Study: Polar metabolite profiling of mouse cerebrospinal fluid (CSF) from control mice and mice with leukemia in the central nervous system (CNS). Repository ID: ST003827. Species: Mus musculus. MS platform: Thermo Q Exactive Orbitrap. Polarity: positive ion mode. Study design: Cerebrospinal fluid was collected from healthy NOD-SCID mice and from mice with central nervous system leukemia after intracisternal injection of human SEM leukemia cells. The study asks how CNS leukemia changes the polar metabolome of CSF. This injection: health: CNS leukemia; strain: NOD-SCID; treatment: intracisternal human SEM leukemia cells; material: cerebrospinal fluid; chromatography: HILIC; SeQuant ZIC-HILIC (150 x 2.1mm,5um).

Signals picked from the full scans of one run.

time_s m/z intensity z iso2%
281 143.053 3.0e5 - -
281 293.134 2.4e5 - -
283 278.086 2.4e6 1 -
283 222.133 2.9e5 - -
284 322.112 3.5e5 - -
284 242.157 3.0e5 - -
286 220.081 2.3e6 1 -
286 304.102 6.8e5 - -
286 273.107 4.6e5 - -
286 457.144 2.6e5 - -
286 282.117 2.3e5 - -
288 138.055 2.6e6 - -
288 193.090 1.5e6 - -
288 334.112 1.2e6 - -
288 165.066 8.4e5 - -
288 208.118 5.8e5 - -
288 154.097 4.9e5 - -
288 298.114 3.1e5 - -
288 230.157 2.6e5 - -
289 298.102 2.3e5 - -
291 140.107 3.4e5 - -
292 139.058 2.2e5 - -
292 358.244 2.0e5 - -
294 229.154 1.8e6 - -
294 120.102 1.6e6 - -
294 210.123 1.2e6 1 -
294 206.044 4.7e5 - -
297 199.116 4.5e5 - -
297 176.105 3.1e5 - -
297 176.120 2.2e5 - -
297 154.159 2.0e5 - -
299 128.101 2.0e6 - -
299 111.081 1.5e6 - -
299 221.092 1.1e6 - -
299 150.076 6.1e5 - -
299 200.055 5.3e5 - -
299 217.140 4.9e5 - -
299 337.196 4.6e5 - -
299 140.079 4.1e5 - -
299 118.065 3.6e5 - -
299 178.117 3.2e5 - -
299 175.116 2.5e5 - -
299 207.112 2.1e5 - -
300 301.139 1.7e6 1 -
300 233.113 6.9e5 - -
300 264.133 3.3e5 - -
300 166.097 2.5e5 - -
300 283.128 2.1e5 - -
300 254.124 2.0e5 - -
302 233.091 3.6e5 - -
302 182.190 3.4e5 - -
302 149.060 2.6e5 - -
302 144.081 2.4e5 - -
302 156.113 2.2e5 - -
303 276.191 6.7e5 - -
303 245.059 6.0e5 - -
303 124.085 5.8e5 - -
303 152.107 4.5e5 - -
303 158.090 3.8e5 - -
303 176.121 3.6e5 - -
303 103.054 3.6e5 - -
303 169.084 3.3e5 - -
303 332.180 2.3e5 - -
303 129.109 2.2e5 - -
305 210.133 2.0e6 1 -
305 160.060 1.4e6 - -
305 130.086 6.1e5 - -
305 414.034 5.6e5 - -
305 373.123 5.1e5 - -
305 414.028 4.1e5 - -
305 244.128 2.7e5 - -
305 264.125 2.6e5 - -
305 319.020 2.5e5 - -
305 305.086 2.0e5 - -
307 183.076 1.8e6 1 -
307 210.114 9.5e5 - -
307 442.036 6.6e5 - -
307 233.065 5.9e5 - -
307 103.039 5.2e5 - -
307 292.102 5.0e5 - -
307 413.968 2.8e5 - -
307 238.070 2.0e5 - -
307 235.128 2.0e5 - -
308 150.112 1.3e6 - -
308 124.063 7.8e5 - -
308 115.039 4.8e5 - -
310 180.065 3.3e5 - -
310 173.082 2.9e5 - -
310 322.129 2.3e5 - -
311 330.081 6.3e5 - -
311 310.147 5.2e5 - -
311 110.081 4.1e5 - -
311 309.150 2.5e5 - -
313 364.123 4.1e5 - -
315 273.125 9.2e5 1 -
315 112.050 9.1e5 - -
315 98.060 2.7e5 - -
315 209.117 2.0e5 - -
315 266.113 2.0e5 - -
315 272.128 2.0e5 - -
316 93.054 3.9e5 - -
316 116.034 3.3e5 - -
316 173.102 2.8e5 - -
316 137.046 2.4e5 - -
318 173.098 4.6e5 - -
318 351.009 3.0e5 - -
318 205.070 2.6e5 - -
319 137.071 2.1e6 1 -
319 86.060 1.6e6 - -
319 413.976 7.2e5 - -
319 173.100 6.1e5 - -
319 265.138 4.1e5 - -
319 266.103 3.1e5 - -
319 206.121 3.0e5 - -
319 262.164 3.0e5 - -
319 108.068 2.6e5 - -
319 199.180 2.3e5 - -
321 112.039 1.3e6 - -
321 413.983 7.2e5 - -
321 174.089 6.8e5 - -
321 195.113 3.2e5 - -
321 130.069 2.1e5 - -
322 122.081 2.1e6 - -
322 212.139 6.8e5 - -
322 175.071 5.8e5 - -
322 168.011 4.2e5 - -
324 258.108 4.2e5 - -
324 126.066 3.5e5 - -
324 173.153 2.0e5 - -
326 86.096 9.0e5 - -
326 145.105 5.5e5 - -
329 102.066 2.7e6 - -
329 144.065 2.4e6 - -
330 230.113 6.4e5 - -
332 221.110 2.1e6 - -
332 240.078 1.4e6 - -
332 242.075 5.7e5 - -
332 254.093 4.6e5 - -
332 265.175 3.7e5 - -
332 142.159 3.2e5 - -
332 259.103 2.1e5 - -
334 102.128 1.2e6 - -
334 378.968 9.5e5 - -
334 192.077 4.3e5 - -
335 89.997 6.3e5 - -
335 89.995 5.1e5 - -
343 590.052 2.8e6 1 11
343 438.059 2.1e6 1 -
343 247.092 2.0e6 1 -
343 226.131 1.2e6 - -
343 127.050 1.1e6 - -
343 260.076 8.6e5 - -
343 256.092 8.3e5 - -
343 243.061 7.6e5 - -
343 358.124 7.2e5 - -
343 199.071 6.3e5 - -
343 398.976 5.8e5 - -
343 289.139 5.6e5 - -
343 312.071 5.2e5 - -
343 403.004 4.8e5 - -
343 414.028 3.9e5 - -
343 300.071 3.7e5 - -
343 298.102 3.6e5 - -
343 350.107 2.7e5 - -
343 444.031 2.5e5 - -
343 299.075 2.5e5 - -
343 514.037 2.4e5 - -
343 193.083 2.3e5 - -
345 415.097 2.4e6 1 -
345 274.091 2.3e6 1 -
345 241.081 1.9e6 - -
345 245.076 1.1e6 - -
345 272.076 1.1e6 - -
345 273.060 1.1e6 - -
345 244.081 1.0e6 - -
345 275.087 1.0e6 - -
345 331.113 9.8e5 - -
345 290.086 9.7e5 - -
345 259.092 9.7e5 - -
345 337.030 9.6e5 - -
345 285.071 9.3e5 - -
345 359.107 8.8e5 - -
345 275.076 8.6e5 - -
345 197.092 8.4e5 - -
345 317.097 8.4e5 - -
345 227.066 8.2e5 - -
345 320.097 8.1e5 - -
345 286.055 8.0e5 - -
345 188.055 7.9e5 - -
345 238.092 7.4e5 - -
345 302.086 7.3e5 - -
345 304.065 6.7e5 - -
345 170.045 6.5e5 - -
345 194.128 6.3e5 - -
345 211.071 6.1e5 - -
345 340.113 6.0e5 - -
345 341.097 6.0e5 - -
345 361.123 5.9e5 - -
345 185.055 5.8e5 - -
345 212.055 4.9e5 - -
345 200.055 4.9e5 - -
345 261.060 4.9e5 - -
345 258.060 4.3e5 - -
345 303.070 4.2e5 - -
345 288.071 4.1e5 - -
345 226.070 3.9e5 - -
345 218.102 3.9e5 - -
345 269.076 3.8e5 - -
345 620.062 3.8e5 - -
345 343.113 3.6e5 - -
345 157.069 3.5e5 - -
345 491.983 3.5e5 - -
345 180.065 3.2e5 - -
345 714.991 3.1e5 - -
345 308.097 3.1e5 - -
345 240.050 3.0e5 - -
345 298.091 2.9e5 - -
345 223.071 2.9e5 - -
345 311.086 2.8e5 - -
345 224.055 2.7e5 - -
345 212.103 2.7e5 - -
345 357.092 2.6e5 - -
345 299.086 2.6e5 - -
345 240.086 2.5e5 - -
345 206.066 2.3e5 - -
345 295.092 2.2e5 - -
345 286.102 2.1e5 - -
346 355.065 2.1e6 1 -
346 243.097 1.6e6 1 -
346 76.076 1.6e6 - -
346 230.065 1.5e6 - -
346 157.061 1.5e6 - -
346 352.123 1.3e6 - -
346 385.087 1.3e6 1 -
346 242.065 1.2e6 - -
346 334.112 1.1e6 - -
346 316.102 1.0e6 - -
346 136.087 9.9e5 - -
346 284.076 8.7e5 - -
346 200.092 8.2e5 - -
346 229.081 8.1e5 - -
346 196.060 7.7e5 - -
346 295.149 7.1e5 - -
346 288.107 7.0e5 - -
346 544.032 6.0e5 - -
346 301.102 5.6e5 - -
346 280.102 4.9e5 - -
346 323.087 4.6e5 - -
346 118.122 4.3e5 - -
346 268.102 3.6e5 - -
346 246.060 3.5e5 - -
346 306.081 2.2e5 - -
346 307.113 2.2e5 - -
346 319.113 2.1e5 - -
346 325.102 2.1e5 - -
348 214.071 2.6e6 1 -
348 266.086 1.9e6 1 13
348 262.091 1.7e6 - -
348 285.107 1.6e6 1 -
348 264.107 1.3e6 - -
348 134.081 1.1e6 - -
348 304.102 7.8e5 - -
348 313.102 7.6e5 - -
348 254.065 6.2e5 - -
348 202.118 5.5e5 - -
348 124.039 5.2e5 - -
348 344.097 4.8e5 - -
348 314.086 4.7e5 - -
348 315.081 4.5e5 - -
348 328.113 3.6e5 - -
348 403.097 3.4e5 - -
348 374.107 3.3e5 - -
348 150.055 3.1e5 - -
348 300.107 3.0e5 - -
348 260.123 2.9e5 - -
348 328.102 2.8e5 - -
348 271.139 2.8e5 - -
348 327.118 2.7e5 - -
348 192.149 2.3e5 - -
348 287.095 2.3e5 - -
348 82.052 2.2e5 - -
348 377.118 2.2e5 - -
348 208.081 2.2e5 - -
349 169.061 9.4e5 - -
349 215.055 6.1e5 - -
349 360.092 4.9e5 - -
349 187.079 4.8e5 - -
349 296.075 4.3e5 - -
349 112.050 3.4e5 - -
349 285.060 3.3e5 - -
349 329.097 3.2e5 - -
349 260.112 3.2e5 - -
349 143.053 3.1e5 - -
349 144.076 3.0e5 - -
349 203.074 2.9e5 - -
349 236.055 2.4e5 - -
351 258.097 8.0e5 - -
351 302.052 6.4e5 - -
351 163.071 4.9e5 - -
351 227.138 2.9e5 - -
351 178.071 2.1e5 - -
351 266.123 2.0e5 - -
353 216.086 1.6e6 - -
353 187.071 1.4e6 - -
353 118.081 1.0e6 - -
353 118.090 7.3e5 - -
353 173.056 3.3e5 - -
353 252.097 3.2e5 - -
353 127.073 2.4e5 - -
353 185.083 2.3e5 - -
354 106.086 5.5e5 - -
354 118.092 4.9e5 - -
354 118.051 3.2e5 - -
356 286.091 2.0e6 - -
356 86.096 1.8e6 - -
356 138.116 1.7e6 - -
356 119.083 5.8e5 - -
356 271.038 5.8e5 - -
356 318.117 5.5e5 - -
356 140.034 3.2e5 - -
356 145.061 2.8e5 - -
356 363.083 2.6e5 - -
356 142.086 2.3e5 - -
356 303.044 2.1e5 - -
356 221.084 2.1e5 - -
357 418.960 1.7e6 1 11
357 116.070 9.5e5 - -
357 120.090 7.1e5 - -
357 150.076 6.7e5 - -
357 242.075 4.2e5 - -
357 91.107 3.2e5 - -
357 277.102 3.1e5 - -
357 138.122 3.0e5 - -
357 362.107 2.7e5 - -
357 250.118 2.5e5 - -
357 347.096 2.4e5 - -
357 193.060 2.4e5 - -
357 141.123 2.4e5 - -
357 284.123 2.2e5 - -
359 245.065 1.5e6 - -
359 118.082 1.2e6 - -
359 180.145 6.1e5 - -
359 139.113 3.5e5 - -
359 263.159 3.0e5 - -
359 118.093 2.4e5 - -
359 206.091 2.3e5 - -
361 333.212 5.0e5 - -
361 284.160 2.9e5 - -
361 120.093 2.1e5 - -
362 90.091 2.1e6 - -
362 253.081 2.0e6 - -
362 210.123 1.0e6 - -
362 362.079 8.8e5 - -
362 193.097 7.8e5 - -
362 209.092 6.1e5 - -
362 265.102 4.7e5 - -
362 175.071 3.9e5 - -
362 267.133 3.4e5 - -
362 182.081 2.5e5 - -
362 354.986 2.4e5 - -
362 392.118 2.2e5 - -
364 240.078 1.4e6 - -
364 136.097 1.1e6 - -
364 248.149 9.7e5 - -
364 166.097 8.3e5 - -
364 202.180 6.1e5 - -
364 218.085 5.3e5 - -
364 294.053 4.1e5 - -
364 306.201 4.0e5 - -
364 281.112 3.3e5 - -
364 434.934 3.0e5 - -
364 174.123 3.0e5 - -
364 242.158 2.1e5 - -
365 245.113 1.6e6 - -
365 130.159 1.1e6 - -
365 137.046 1.0e6 - -
365 239.138 9.4e5 - -
365 300.126 3.4e5 - -
365 142.073 2.6e5 - -
367 150.112 2.6e6 1 -
367 275.069 1.5e6 - -
367 157.049 4.7e5 - -
367 136.062 2.5e5 - -
367 406.069 2.3e5 - -
367 228.090 2.2e5 - -
368 296.123 3.7e5 - -
368 133.072 3.0e5 - -
368 325.119 2.6e5 - -
370 294.135 6.0e5 - -
370 120.060 5.0e5 - -
370 178.071 5.0e5 - -
370 390.119 3.9e5 - -
370 154.073 3.5e5 - -
370 167.110 2.1e5 - -
370 270.096 2.0e5 - -
372 184.108 1.8e6 - -
372 120.069 5.4e5 - -
372 198.043 2.4e5 - -
372 246.116 2.1e5 - -
373 240.078 2.9e6 - -
